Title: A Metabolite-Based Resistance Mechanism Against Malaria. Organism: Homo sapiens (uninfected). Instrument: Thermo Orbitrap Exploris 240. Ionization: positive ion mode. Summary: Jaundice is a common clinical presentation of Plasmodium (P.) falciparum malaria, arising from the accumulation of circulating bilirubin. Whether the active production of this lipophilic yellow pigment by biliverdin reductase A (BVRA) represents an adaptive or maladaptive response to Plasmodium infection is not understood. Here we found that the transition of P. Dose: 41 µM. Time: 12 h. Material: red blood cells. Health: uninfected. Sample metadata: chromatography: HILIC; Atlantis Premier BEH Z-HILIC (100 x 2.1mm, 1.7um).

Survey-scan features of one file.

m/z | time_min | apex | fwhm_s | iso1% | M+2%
167.013 | 8.26 | 6.6e4 | 30 | - | -
261.130 | 8.26 | 6.3e4 | 17 | - | -
118.086 | 8.28 | 6.2e5 | 17 | 7 | -
194.117 | 8.28 | 5.4e5 | 10 | - | -
113.107 | 8.28 | 4.1e5 | 39 | - | -
115.123 | 8.28 | 3.7e5 | 32 | 8 | -
112.895 | 8.28 | 2.8e5 | 4 | - | -
88.075 | 8.28 | 2.8e5 | 15 | - | -
195.123 | 8.28 | 2.5e5 | 32 | - | -
239.149 | 8.28 | 2.4e5 | 33 | - | -
116.070 | 8.28 | 2.2e5 | 13 | 6 | -
375.321 | 8.28 | 1.7e5 | 4 | - | -
182.165 | 8.28 | 1.6e5 | 31 | - | -
114.091 | 8.28 | 1.5e5 | 32 | - | -
168.069 | 8.28 | 1.4e5 | 6 | - | -
96.922 | 8.28 | 1.2e5 | 4 | - | -
204.123 | 8.28 | 1.1e5 | 32 | - | -
172.133 | 8.28 | 1.1e5 | 38 | - | -
114.893 | 8.28 | 1.0e5 | 4 | - | -
157.133 | 8.28 | 9.6e4 | 31 | - | -
136.062 | 8.28 | 9.0e4 | 117 | - | -
393.338 | 8.28 | 8.7e4 | 5 | - | -
70.065 | 8.28 | 7.6e4 | 107 | - | -
176.123 | 8.28 | 7.2e4 | 7 | - | -
156.149 | 8.28 | 7.0e4 | 30 | - | -
262.128 | 8.29 | 3.9e5 | 4 | 11 | -
160.097 | 8.29 | 3.4e5 | 6 | 7 | -
256.175 | 8.29 | 1.0e5 | 33 | 13 | -
122.081 | 8.29 | 8.1e4 | 6 | - | -
228.195 | 8.29 | 7.6e4 | 26 | - | -
170.117 | 8.29 | 6.7e4 | 37 | - | -
280.139 | 8.29 | 6.1e4 | 4 | - | -
386.146 | 8.31 | 7.3e4 | 6 | - | -
707.075 | 8.32 | 1.2e5 | 6 | - | -
180.086 | 8.32 | 9.0e4 | 7 | - | -
554.056 | 8.32 | 5.9e4 | 6 | - | -
717.060 | 8.34 | 5.5e5 | 6 | 6 | 39
709.072 | 8.34 | 5.0e5 | 6 | 9 | -
285.047 | 8.34 | 2.7e5 | 6 | - | -
338.050 | 8.34 | 1.7e5 | 6 | - | -
287.044 | 8.34 | 1.6e5 | 6 | - | -
283.049 | 8.34 | 1.5e5 | 6 | - | -
177.043 | 8.34 | 1.5e5 | 6 | - | -
340.047 | 8.34 | 1.4e5 | 6 | - | -
179.040 | 8.34 | 1.4e5 | 6 | - | -
336.053 | 8.34 | 8.0e4 | 6 | - | -
553.058 | 8.34 | 7.4e4 | 6 | - | -
552.059 | 8.34 | 7.1e4 | 6 | - | -
721.054 | 8.34 | 5.9e4 | 6 | - | -
206.102 | 8.37 | 6.0e4 | 6 | - | -
64.016 | 8.39 | 6.0e5 | 3 | - | -
80.948 | 8.39 | 3.3e5 | 3 | - | -
203.052 | 8.39 | 6.5e4 | 5 | - | -
82.945 | 8.40 | 4.8e5 | 3 | - | -
718.021 | 8.40 | 1.4e5 | 4 | - | -
716.024 | 8.40 | 1.3e5 | 3 | - | -
720.018 | 8.40 | 1.3e5 | 3 | - | -
290.002 | 8.40 | 7.6e4 | 3 | - | -
722.015 | 8.40 | 7.3e4 | 3 | - | -
714.027 | 8.40 | 6.9e4 | 3 | - | -
316.776 | 8.43 | 5.5e5 | 4 | - | -
312.782 | 8.43 | 5.1e5 | 4 | - | -
430.696 | 8.43 | 4.3e5 | 4 | - | -
432.693 | 8.43 | 4.1e5 | 4 | - | -
138.906 | 8.43 | 4.0e5 | 5 | - | -
256.820 | 8.43 | 3.3e5 | 4 | - | -
140.903 | 8.43 | 2.5e5 | 5 | - | -
254.823 | 8.43 | 2.3e5 | 4 | - | -
372.737 | 8.43 | 2.3e5 | 4 | - | -
200.859 | 8.43 | 2.2e5 | 4 | - | -
318.773 | 8.43 | 1.6e5 | 4 | - | -
258.817 | 8.43 | 1.4e5 | 4 | - | -
96.922 | 8.43 | 1.3e5 | 6 | - | -
105.042 | 8.43 | 1.3e5 | 3 | - | -
148.935 | 8.45 | 5.5e5 | 4 | - | -
332.839 | 8.45 | 5.1e5 | 4 | - | -
324.808 | 8.45 | 4.3e5 | 4 | - | -
392.795 | 8.45 | 4.2e5 | 3 | - | -
322.811 | 8.45 | 4.0e5 | 4 | - | -
390.798 | 8.45 | 3.2e5 | 3 | - | -
382.766 | 8.45 | 2.7e5 | 4 | - | -
450.753 | 8.45 | 2.6e5 | 3 | - | -
458.785 | 8.45 | 2.4e5 | 4 | - | -
326.805 | 8.45 | 2.3e5 | 4 | - | -
394.792 | 8.45 | 1.8e5 | 3 | - | -
264.852 | 8.45 | 1.7e5 | 4 | - | -
266.849 | 8.45 | 1.7e5 | 4 | - | -
210.888 | 8.45 | 1.6e5 | 5 | - | -
121.974 | 8.45 | 1.2e5 | 5 | - | -
516.743 | 8.45 | 1.2e5 | 3 | - | -
182.090 | 8.45 | 1.1e5 | 15 | - | -
341.266 | 8.45 | 8.9e4 | 13 | - | -
125.071 | 8.45 | 6.7e4 | 39 | - | -
400.827 | 8.46 | 5.6e5 | 4 | - | -
402.824 | 8.46 | 5.4e5 | 4 | - | -
334.836 | 8.46 | 5.1e5 | 4 | - | -
468.814 | 8.46 | 4.9e5 | 4 | - | -
276.878 | 8.46 | 4.6e5 | 4 | - | -
470.811 | 8.46 | 4.5e5 | 4 | - | -
538.798 | 8.46 | 4.0e5 | 4 | - | -
528.769 | 8.46 | 2.2e5 | 4 | - | -
346.862 | 8.46 | 1.7e5 | 5 | - | -
404.821 | 8.46 | 1.6e5 | 4 | - | -
462.779 | 8.46 | 1.6e5 | 4 | - | -
540.795 | 8.46 | 1.5e5 | 3 | - | -
472.808 | 8.46 | 1.5e5 | 3 | - | -
662.747 | 8.46 | 9.9e4 | 3 | - | -
399.307 | 8.46 | 7.2e4 | 13 | - | -
614.817 | 8.48 | 5.6e5 | 5 | 11 | 64
682.804 | 8.48 | 3.8e5 | 5 | - | -
536.801 | 8.48 | 3.7e5 | 4 | - | -
604.788 | 8.48 | 2.8e5 | 4 | - | -
750.791 | 8.48 | 2.8e5 | 5 | - | -
606.785 | 8.48 | 2.7e5 | 4 | - | -
684.801 | 8.48 | 2.7e5 | 5 | - | -
150.932 | 8.48 | 2.5e5 | 5 | - | -
672.775 | 8.48 | 2.0e5 | 4 | - | -
674.772 | 8.48 | 1.7e5 | 4 | - | -
740.763 | 8.48 | 1.4e5 | 4 | - | -
414.849 | 8.48 | 1.3e5 | 4 | - | -
742.760 | 8.48 | 1.3e5 | 4 | - | -
82.026 | 8.48 | 6.9e4 | 6 | - | -
389.250 | 8.48 | 6.6e4 | 14 | - | -
91.980 | 8.49 | 3.5e5 | 6 | - | -
694.830 | 8.49 | 2.3e5 | 6 | - | -
132.003 | 8.49 | 1.8e5 | 6 | - | -
752.788 | 8.49 | 1.6e5 | 4 | - | -
818.779 | 8.49 | 1.6e5 | 5 | - | -
820.776 | 8.49 | 1.4e5 | 5 | - | -
429.318 | 8.49 | 8.2e4 | 9 | - | -
886.766 | 8.49 | 6.9e4 | 4 | - | -
888.763 | 8.49 | 6.2e4 | 4 | - | -
770.849 | 8.51 | 5.5e5 | 6 | 17 | 6
760.820 | 8.51 | 4.1e5 | 6 | 18 | 33
838.836 | 8.51 | 3.2e5 | 6 | 13 | -
828.808 | 8.51 | 2.9e5 | 6 | 21 | 26
204.226 | 8.51 | 1.8e5 | 13 | - | -
896.795 | 8.51 | 1.3e5 | 6 | 35 | 28
867.816 | 8.51 | 8.5e4 | 4 | - | -
135.003 | 8.51 | 8.0e4 | 6 | - | -
799.828 | 8.51 | 7.5e4 | 5 | - | -
62.988 | 8.51 | 6.8e4 | 6 | - | -
64.017 | 8.52 | 1.3e5 | 8 | - | -
310.912 | 8.52 | 8.4e4 | 14 | - | -
443.333 | 8.52 | 8.1e4 | 11 | - | -
64.017 | 8.52 | 7.5e4 | 9 | - | -
65.013 | 8.52 | 7.5e4 | 7 | - | -
307.892 | 8.52 | 7.1e4 | 14 | - | -
804.843 | 8.52 | 7.1e4 | 4 | - | -
833.822 | 8.52 | 6.6e4 | 6 | - | -
355.281 | 8.52 | 6.6e4 | 9 | - | -
863.800 | 8.52 | 6.0e4 | 6 | - | -
242.925 | 8.54 | 2.8e5 | 18 | - | -
331.208 | 8.54 | 9.1e4 | 17 | - | -
385.292 | 8.54 | 6.2e4 | 12 | - | -
261.130 | 8.55 | 5.2e5 | 15 | 11 | -
305.156 | 8.55 | 1.7e5 | 13 | - | -
74.060 | 8.55 | 1.6e5 | 70 | - | -
349.891 | 8.55 | 9.5e4 | 15 | - | -
349.183 | 8.55 | 8.0e4 | 12 | - | -
417.879 | 8.55 | 6.5e4 | 14 | - | -
217.104 | 8.57 | 5.2e5 | 17 | - | -
215.125 | 8.57 | 1.0e5 | 12 | - | -
273.167 | 8.57 | 1.0e5 | 20 | - | -
299.182 | 8.57 | 8.6e4 | 16 | - | -
139.048 | 8.57 | 7.2e4 | 8 | - | -
173.078 | 8.59 | 3.8e5 | 16 | - | -
250.041 | 8.59 | 2.9e5 | 7 | 7 | 30
446.887 | 8.60 | 9.8e4 | 11 | - | -
514.874 | 8.60 | 6.8e4 | 10 | - | -
144.102 | 8.62 | 5.3e5 | 7 | 8 | -
194.117 | 8.62 | 4.8e5 | 29 | - | -
378.900 | 8.63 | 1.1e5 | 14 | - | -
232.896 | 8.63 | 1.0e5 | 14 | - | -
368.219 | 8.63 | 8.3e4 | 19 | - | -
436.858 | 8.63 | 7.0e4 | 8 | - | -
368.871 | 8.63 | 5.8e4 | 7 | - | -
144.138 | 8.65 | 7.6e4 | 61 | - | -
305.148 | 8.66 | 4.4e5 | 12 | 11 | 36
72.081 | 8.66 | 3.0e5 | 29 | - | -
97.076 | 8.66 | 8.0e4 | 61 | - | -
100.112 | 8.68 | 1.6e5 | 64 | - | -
143.154 | 8.68 | 1.2e5 | 62 | - | -
117.138 | 8.68 | 1.1e5 | 24 | - | -
231.170 | 8.68 | 9.7e4 | 8 | - | -
115.123 | 8.71 | 4.5e5 | 18 | - | -
130.159 | 8.71 | 4.0e5 | 21 | - | -
103.123 | 8.71 | 7.5e4 | 24 | - | -
261.144 | 8.72 | 1.0e5 | 6 | - | -
69.045 | 8.72 | 7.3e4 | 28 | - | -
74.095 | 8.74 | 8.9e4 | 5 | - | -
74.098 | 8.74 | 7.3e4 | 5 | - | -
113.107 | 8.77 | 4.2e5 | 20 | - | -
114.091 | 8.77 | 1.4e5 | 31 | - | -
156.149 | 8.77 | 8.7e4 | 62 | - | -
145.170 | 8.77 | 6.1e4 | 27 | - | -
118.086 | 8.78 | 4.4e5 | 20 | - | -
245.106 | 8.78 | 1.9e5 | 12 | 12 | -
230.095 | 8.80 | 6.3e5 | 9 | 12 | 5
129.102 | 8.82 | 1.5e5 | 42 | - | -
